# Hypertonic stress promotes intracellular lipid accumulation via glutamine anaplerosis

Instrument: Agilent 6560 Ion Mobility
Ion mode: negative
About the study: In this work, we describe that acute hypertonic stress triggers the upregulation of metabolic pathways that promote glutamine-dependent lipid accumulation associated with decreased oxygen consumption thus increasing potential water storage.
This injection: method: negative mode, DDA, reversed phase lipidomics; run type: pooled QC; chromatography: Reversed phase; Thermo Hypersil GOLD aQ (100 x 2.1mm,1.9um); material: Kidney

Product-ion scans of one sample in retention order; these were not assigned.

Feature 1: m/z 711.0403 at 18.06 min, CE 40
    320.987/100
    276.971/88
    467.009/83
    423.027/82
    377.990/78
    436.981/73
    404.003/65
    352.984/64
    122.984/62
    419.007/62
    337.352/58
    309.180/57
    430.984/55
    380.007/54

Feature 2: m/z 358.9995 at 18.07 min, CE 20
    187.131/100
    205.992/92
    142.994/88
    270.028/83
    204.990/59
    338.984/58
    255.045/56
    229.014/49
    234.979/42
    171.007/35
    186.972/32
    278.990/32
    107.049/29
    290.979/25

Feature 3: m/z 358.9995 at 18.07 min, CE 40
    219.008/100
    224.979/93
    154.988/92
    211.078/79
    195.006/62
    259.047/61
    138.983/56
    111.081/52
    193.019/50
    242.981/47
    123.022/37
    128.995/37
    288.986/20
    129.026/16

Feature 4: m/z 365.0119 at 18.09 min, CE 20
    206.988/100
    229.007/84
    210.011/77
    220.997/74
    219.001/72
    285.000/72
    246.995/70
    217.158/62
    304.985/45
    321.280/40
    305.022/38
    256.986/36
    293.999/33
    276.991/31

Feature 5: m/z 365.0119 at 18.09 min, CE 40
    151.043/100
    140.993/72
    276.986/62
    177.006/59
    186.995/47
    155.010/47
    190.992/41
    166.993/29
    101.098/18
    285.009/18
    235.256/17
    220.272/16
    181.825/10
    270.056/10

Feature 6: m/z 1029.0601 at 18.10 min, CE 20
    1029.071/100
    886.038/69
    765.015/65
    563.032/64
    146.991/59
    970.990/59
    757.030/57
    164.993/52
    406.991/51
    655.000/50
    437.536/45
    1010.055/42
    712.981/41
    799.025/39

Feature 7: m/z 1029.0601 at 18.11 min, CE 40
    381.003/100
    488.975/91
    520.995/87
    335.033/84
    564.979/79
    588.991/78
    284.996/75
    605.983/75
    533.002/72
    205.029/70
    322.981/63
    669.952/63
    716.995/60
    176.111/58

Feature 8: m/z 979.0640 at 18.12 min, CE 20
    283.934/100
    334.978/99
    113.059/95
    536.988/77
    222.994/70
    895.023/66
    232.974/66
    675.055/60
    317.008/57
    544.978/55
    413.025/55
    147.003/54
    398.991/53
    671.011/53

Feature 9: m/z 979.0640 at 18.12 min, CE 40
    563.010/100
    524.990/73
    314.017/72
    128.996/65
    565.983/63
    197.005/56
    587.002/53
    604.959/53
    708.987/53
    593.966/49
    112.084/46
    753.022/44
    745.045/44
    341.267/43

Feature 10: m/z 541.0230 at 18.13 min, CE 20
    129.057/100
    278.148/100
    377.003/93
    297.242/92
    204.988/91
    225.010/88
    334.917/87
    262.996/84
    224.990/83
    481.301/79
    369.269/79
    371.015/74
    137.059/72
    352.049/71

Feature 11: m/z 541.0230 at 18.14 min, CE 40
    153.000/100
    182.983/63
    302.003/63
    112.981/53
    441.319/53
    239.074/49
    470.343/45
    257.008/39
    296.993/39
    128.995/37
    371.997/34
    153.127/32
    307.000/29
    316.999/28

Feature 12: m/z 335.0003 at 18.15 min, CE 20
    228.988/100
    216.983/84
    108.989/82
    314.984/61
    274.986/54
    137.008/47
    295.121/27
    182.991/18
    253.143/11
    137.029/10
    167.012/9
    245.213/9
    304.166/8
    113.906/8

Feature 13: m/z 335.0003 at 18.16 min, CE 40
    190.988/100
    132.989/98
    110.996/68
    116.997/68
    130.996/35
    179.983/23
    226.984/21
    133.021/6
    237.067/6
    186.226/5
    276.996/5
    187.114/5
    105.924/5
    203.059/5

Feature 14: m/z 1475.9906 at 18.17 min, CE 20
    1475.989/100
    1203.152/8
    507.017/6
    530.297/5
    1296.573/5
    1314.575/5
    524.987/5
    1224.029/4
    1458.031/4
    1456.762/4
    735.196/3
    1334.121/3
    1367.480/3
    369.841/3

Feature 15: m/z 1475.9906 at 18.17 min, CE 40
    1475.993/100
    445.269/16
    1142.913/14
    1139.056/11
    1051.101/10
    537.962/10
    1436.198/10
    1249.866/10
    855.446/10
    437.000/10
    1233.126/10
    1108.972/9
    587.999/9
    1073.280/9

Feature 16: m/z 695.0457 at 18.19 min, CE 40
    338.989/100
    185.028/83
    130.004/81
    378.971/75
    452.974/74
    242.967/74
    373.007/67
    380.978/63
    323.984/62
    423.987/61
    509.281/60
    332.973/55
    128.994/54
    265.012/54

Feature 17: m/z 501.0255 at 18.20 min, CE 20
    330.999/100
    112.985/96
    190.992/88
    228.990/87
    338.989/85
    221.021/81
    372.982/67
    273.041/63
    343.285/63
    123.006/59
    357.013/59
    113.061/56
    337.007/46
    394.064/44

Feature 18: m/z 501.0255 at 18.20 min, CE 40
    264.988/100
    276.987/89
    142.993/85
    240.991/80
    135.004/77
    228.978/70
    130.965/69
    167.143/67
    246.993/64
    155.179/61
    190.992/61
    290.982/54
    337.006/53
    123.043/51

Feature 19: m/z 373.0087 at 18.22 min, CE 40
    228.987/100
    189.017/57
    222.954/41
    216.978/40
    195.004/35
    225.981/28
    218.984/21
    225.000/14
    141.166/9
    189.227/7
    212.119/5
    338.258/5
    322.693/4
    362.185/4

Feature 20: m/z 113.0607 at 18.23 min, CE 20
    107.296/100
    103.150/25

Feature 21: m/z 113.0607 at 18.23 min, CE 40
    107.469/100
    108.919/78
    105.606/69
    102.331/67
    106.448/59

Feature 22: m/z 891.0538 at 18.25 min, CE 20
    891.063/100
    455.795/100
    476.008/97
    750.979/96
    831.052/77
    447.007/73
    403.257/72
    606.410/71
    125.060/69
    608.687/68
    620.981/66
    610.981/65
    560.965/64
    478.993/60

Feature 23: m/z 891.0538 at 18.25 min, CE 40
    256.868/100
    248.980/96
    357.984/91
    463.020/85
    499.002/77
    367.359/70
    704.972/67
    534.976/63
    439.038/62
    249.000/60
    510.982/59
    765.048/59
    586.970/59
    209.008/57

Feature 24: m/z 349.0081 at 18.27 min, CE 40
    163.986/100
    160.999/100
    245.008/98
    216.989/86
    185.000/81
    240.981/79
    268.982/67
    190.099/46
    104.993/43
    131.913/39
    177.066/14
    130.988/14
    238.788/14
    264.783/11

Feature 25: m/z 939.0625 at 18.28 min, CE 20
    939.049/100
    138.998/92
    634.997/92
    360.176/90
    217.256/90
    473.277/84
    194.992/78
    543.040/74
    345.014/71
    479.046/70
    462.970/69
    677.984/67
    674.008/61
    753.072/54

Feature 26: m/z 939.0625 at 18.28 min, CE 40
    734.996/100
    464.276/96
    498.990/95
    142.015/69
    170.986/67
    602.955/64
    561.988/63
    739.040/61
    548.002/60
    533.000/60
    541.003/60
    666.592/59
    440.995/57
    244.024/56

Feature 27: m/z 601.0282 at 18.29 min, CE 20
    376.984/100
    233.281/57
    416.973/55
    375.007/51
    103.056/50
    393.992/49
    535.991/46
    496.986/43
    237.998/43
    561.091/41
    417.018/40
    227.027/40
    522.019/39
    417.992/39

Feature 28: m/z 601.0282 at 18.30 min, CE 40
    326.987/100
    376.983/90
    390.983/61
    460.972/57
    123.005/47
    220.996/42
    307.001/40
    320.996/37
    224.993/35
    444.015/34
    375.978/33
    396.983/33
    423.992/32
    214.985/31

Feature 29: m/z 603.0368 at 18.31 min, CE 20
    543.016/100
    438.982/86
    339.002/61
    459.064/60
    218.994/57
    291.987/54
    351.006/52
    398.985/51
    503.038/49
    421.023/48
    339.022/45
    236.997/45
    483.062/43
    217.995/42

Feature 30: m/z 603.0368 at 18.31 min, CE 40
    402.982/100
    340.983/97
    305.992/87
    291.008/86
    244.985/83
    246.978/72
    371.986/68
    193.010/68
    366.020/65
    592.342/61
    382.984/53
    339.014/52
    395.024/51
    215.006/51

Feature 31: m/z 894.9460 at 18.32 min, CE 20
    830.943/100
    669.017/16
    586.028/12
    831.952/12
    108.991/12
    848.811/11
    592.578/11
    561.966/11
    791.008/11
    877.037/11
    139.076/11
    237.962/10
    128.959/10
    283.012/10

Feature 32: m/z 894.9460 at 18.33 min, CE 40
    830.939/100
    303.232/56
    118.991/38
    245.005/34
    478.001/27
    406.987/26
    188.980/25
    709.150/24
    393.033/23
    711.016/23
    283.260/22
    337.002/21
    307.015/21
    377.026/21

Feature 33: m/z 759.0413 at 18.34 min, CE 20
    551.013/100
    739.027/91
    570.976/78
    256.981/77
    392.993/71
    477.047/67
    739.086/64
    336.012/59
    303.053/58
    226.990/55
    723.973/55
    322.988/50
    639.041/50
    577.031/49

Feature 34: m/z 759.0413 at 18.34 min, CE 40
    186.998/100
    539.063/87
    153.008/79
    462.980/78
    336.997/78
    372.958/74
    431.052/72
    252.985/70
    416.003/67
    162.984/67
    272.995/66
    315.021/63
    390.014/62
    400.976/61

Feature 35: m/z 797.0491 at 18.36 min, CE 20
    222.981/100
    423.002/92
    158.988/89
    737.577/82
    288.293/74
    603.024/74
    565.985/74
    541.043/73
    402.981/71
    455.012/70
    128.995/68
    220.984/67
    127.039/65
    610.958/65

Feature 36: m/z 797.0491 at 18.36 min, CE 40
    118.990/100
    450.322/94
    204.991/88
    280.985/87
    236.955/78
    460.981/76
    148.984/75
    420.019/68
    521.496/66
    296.995/59
    652.998/57
    500.986/56
    495.054/50
    479.036/49

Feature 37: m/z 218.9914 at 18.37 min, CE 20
    178.987/100
    198.976/54
    170.985/47
    170.161/30
    202.136/25
    132.988/23
    161.133/14
    133.001/9
    179.218/9
    212.230/7
    182.140/6
    160.085/6
    200.155/5
    137.848/4

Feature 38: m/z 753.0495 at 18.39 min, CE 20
    331.013/100
    165.017/92
    475.015/91
    589.018/83
    712.998/80
    617.037/77
    464.998/72
    549.032/66
    512.991/65
    687.970/65
    473.003/64
    155.075/59
    432.986/58
    632.991/57

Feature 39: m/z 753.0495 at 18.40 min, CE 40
    108.990/100
    282.858/80
    463.996/76
    401.001/75
    254.990/73
    212.001/67
    300.970/64
    501.984/62
    524.985/62
    306.979/61
    247.020/58
    276.991/56
    384.981/55
    452.997/54

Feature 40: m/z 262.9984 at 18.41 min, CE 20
    222.995/100
    128.994/57
    178.011/57
    194.976/35
    192.966/26
    223.995/19
    243.005/17
    195.949/7
    105.957/7
    218.059/4
    220.943/4
    162.957/3
    178.842/3
    229.179/3

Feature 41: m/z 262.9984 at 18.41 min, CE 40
    166.982/100
    135.046/62
    116.995/62
    173.189/38
    194.107/33
    212.013/23
    113.076/20
    170.921/19
    112.961/16
    171.098/16
    190.156/16
    203.926/15
    188.169/13
    233.000/13

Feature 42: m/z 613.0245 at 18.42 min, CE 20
    112.984/100
    529.033/75
    533.043/69
    469.009/64
    228.990/55
    466.990/53
    358.990/51
    319.988/50
    146.987/47
    204.989/47
    363.013/46
    289.068/46
    456.986/45
    142.994/43

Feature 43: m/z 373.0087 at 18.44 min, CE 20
    248.995/100
    211.986/98
    332.999/85
    190.991/52
    355.370/40
    205.006/31
    181.006/26
    229.200/22
    164.113/14
    356.413/11
    181.056/10
    212.017/9
    226.996/8
    181.126/8

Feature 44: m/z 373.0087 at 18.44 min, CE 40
    264.984/100
    205.002/88
    152.988/80
    135.010/67
    176.998/44
    218.984/38
    228.985/36
    178.991/25
    140.993/21
    250.748/13
    226.989/12
    269.137/11
    180.996/10
    206.001/10

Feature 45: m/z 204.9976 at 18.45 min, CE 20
    116.995/100
    101.875/25
    183.786/16
    171.016/10
    103.902/6
    150.986/6
    120.862/6
    115.970/6
    129.841/6
    107.015/5
    119.969/5
    175.856/5
    126.169/5
    190.933/4

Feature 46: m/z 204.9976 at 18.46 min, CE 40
    114.998/100
    197.053/49
    195.203/15
    154.089/13
    177.214/11
    128.998/9
    105.025/7
    171.143/6
    140.180/5
    165.090/5
    172.077/5
    169.000/5
    186.041/5
    190.039/5

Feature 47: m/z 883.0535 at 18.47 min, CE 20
    234.996/100
    525.051/93
    240.989/93
    395.025/87
    319.000/76
    390.999/74
    367.007/70
    739.041/69
    155.070/66
    246.981/63
    617.195/61
    679.038/61
    426.991/59
    250.997/56

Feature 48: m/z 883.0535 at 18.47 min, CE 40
    456.988/100
    257.992/80
    103.000/71
    281.022/70
    136.984/66
    470.962/63
    254.984/62
    487.055/57
    372.965/56
    101.023/56
    347.033/55
    486.966/55
    446.988/54
    421.031/53

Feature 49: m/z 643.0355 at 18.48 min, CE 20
    499.011/100
    269.213/86
    355.286/81
    479.007/78
    325.023/77
    370.009/74
    359.006/70
    585.978/70
    458.996/68
    248.996/68
    340.031/66
    235.000/65
    643.038/65
    352.985/64

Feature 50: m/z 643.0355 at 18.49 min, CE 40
    373.008/100
    343.003/79
    266.977/78
    378.975/77
    364.988/70
    458.982/66
    354.998/62
    350.988/61
    198.995/60
    389.020/59
    348.992/58
    214.993/57
    356.994/56
    459.980/54

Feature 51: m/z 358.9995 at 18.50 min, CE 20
    254.984/100
    183.004/68
    298.248/50
    272.968/44
    252.989/42
    275.009/40
    213.016/37
    214.008/37
    222.756/15
    183.029/14
    209.001/10
    127.903/10
    278.997/9
    187.168/6

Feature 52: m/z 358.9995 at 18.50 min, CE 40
    191.010/100
    183.004/92
    104.993/61
    143.013/56
    211.036/52
    110.025/50
    195.032/43
    234.980/29
    123.010/23
    285.050/22
    116.995/20
    169.003/18
    223.925/16
    128.087/13

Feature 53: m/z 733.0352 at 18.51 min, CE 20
    487.002/100
    158.979/94
    568.995/90
    571.000/75
    499.018/74
    269.001/73
    470.984/62
    612.987/62
    431.011/62
    587.275/62
    473.008/60
    394.997/55
    352.979/53
    488.975/53

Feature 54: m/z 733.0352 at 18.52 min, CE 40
    136.982/100
    571.475/95
    500.988/95
    138.019/95
    464.885/93
    329.983/92
    309.314/80
    508.983/78
    100.933/70
    402.980/69
    557.006/69
    174.012/68
    326.979/67
    441.011/66

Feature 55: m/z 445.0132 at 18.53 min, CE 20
    300.988/100
    246.984/62
    188.974/56
    179.009/54
    151.079/52
    173.000/44
    364.989/38
    252.989/34
    157.084/33
    399.235/30
    404.959/28
    196.997/26
    366.010/26
    241.010/23

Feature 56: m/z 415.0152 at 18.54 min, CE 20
    347.204/100
    246.802/93
    205.016/71
    210.995/62
    271.006/62
    227.165/60
    217.993/55
    395.016/54
    334.033/53
    231.029/49
    243.008/48
    315.003/46
    353.304/43
    354.983/41

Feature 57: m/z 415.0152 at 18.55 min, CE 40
    250.981/100
    202.987/86
    286.991/70
    240.991/60
    294.996/56
    208.988/53
    155.011/52
    135.049/50
    137.098/39
    230.984/34
    178.990/29
    306.982/29
    191.178/27
    130.992/26

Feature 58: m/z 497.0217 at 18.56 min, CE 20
    284.995/100
    292.258/86
    290.993/75
    256.976/72
    334.980/68
    324.001/61
    411.026/60
    151.077/54
    330.960/53
    372.978/49
    322.978/48
    228.985/45
    363.001/43
    354.980/39

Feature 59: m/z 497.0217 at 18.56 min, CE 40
    292.981/100
    280.986/90
    345.005/86
    213.017/86
    368.996/81
    197.005/79
    217.990/79
    356.991/77
    180.990/71
    296.989/67
    108.019/66
    164.998/62
    277.008/55
    318.980/49

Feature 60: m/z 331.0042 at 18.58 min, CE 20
    112.984/100
    221.017/90
    267.976/75
    206.989/39
    264.989/39
    226.989/30
    164.114/29
    129.080/29
    250.991/17
    110.945/16
    209.987/14
    206.081/13
    304.034/13
    294.347/12
